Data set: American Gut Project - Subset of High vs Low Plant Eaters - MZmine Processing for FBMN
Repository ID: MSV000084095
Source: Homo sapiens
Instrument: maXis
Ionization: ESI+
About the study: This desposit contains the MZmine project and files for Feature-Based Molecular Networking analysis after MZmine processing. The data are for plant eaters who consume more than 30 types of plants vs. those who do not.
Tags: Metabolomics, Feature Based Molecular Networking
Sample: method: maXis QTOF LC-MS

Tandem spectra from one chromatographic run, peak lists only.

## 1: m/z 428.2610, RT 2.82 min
89.059:100 133.086:82 87.043:47 177.113:24 102.068:24 80.054:13 124.080:10 155.101:9 146.093:9 95.049:7

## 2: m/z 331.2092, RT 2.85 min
331.209:100 329.193:11 329.152:2 89.058:2 87.042:1 221.094:1 177.113:1 147.102:1 149.097:1 131.046:1

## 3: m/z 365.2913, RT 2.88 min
183.149:100 156.139:68 184.152:14 157.141:6 100.076:4 89.058:3 363.197:3 85.064:2

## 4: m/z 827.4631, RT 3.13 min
827.460:100 215.128:6 823.507:5 824.514:3 216.130:3 133.085:2 89.057:2 825.495:1 175.099:1 259.156:1

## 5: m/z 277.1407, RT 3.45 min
277.142:100 259.171:12 211.982:8 253.005:8 139.115:7 119.088:7 155.063:7 229.984:7 180.081:6 201.990:6

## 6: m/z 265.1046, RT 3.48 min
265.102:100 139.054:10 121.064:10 247.247:9 251.040:9 195.022:8 140.106:8 151.109:7 255.206:7 181.112:6

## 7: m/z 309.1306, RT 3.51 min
309.127:100 249.106:30 307.155:19 109.101:14 249.149:10 139.050:10 189.119:9 290.234:9 289.175:8 91.053:8

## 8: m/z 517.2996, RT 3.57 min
517.298:100 89.059:14 133.084:9 515.275:8 381.187:5 166.089:4 487.254:4 514.382:3 128.085:3 91.053:3

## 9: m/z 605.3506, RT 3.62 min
605.352:100 133.085:10 143.084:7 602.324:6 89.058:5 245.152:5 603.345:5 87.042:4 227.138:4 128.063:3

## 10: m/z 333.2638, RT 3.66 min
279.232:100 81.068:35 280.235:23 195.137:20 135.115:18 153.131:18 159.118:16 113.094:15 151.110:15 127.109:14

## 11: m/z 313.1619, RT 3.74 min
313.163:100 209.118:12 237.111:12 255.123:6 293.177:3 101.024:3 111.045:3 191.105:2 238.116:2 311.192:2

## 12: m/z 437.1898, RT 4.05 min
437.195:100 430.136:16 391.146:15 412.122:10 432.142:10 431.141:9 409.159:8 414.162:6 413.125:5 295.020:4
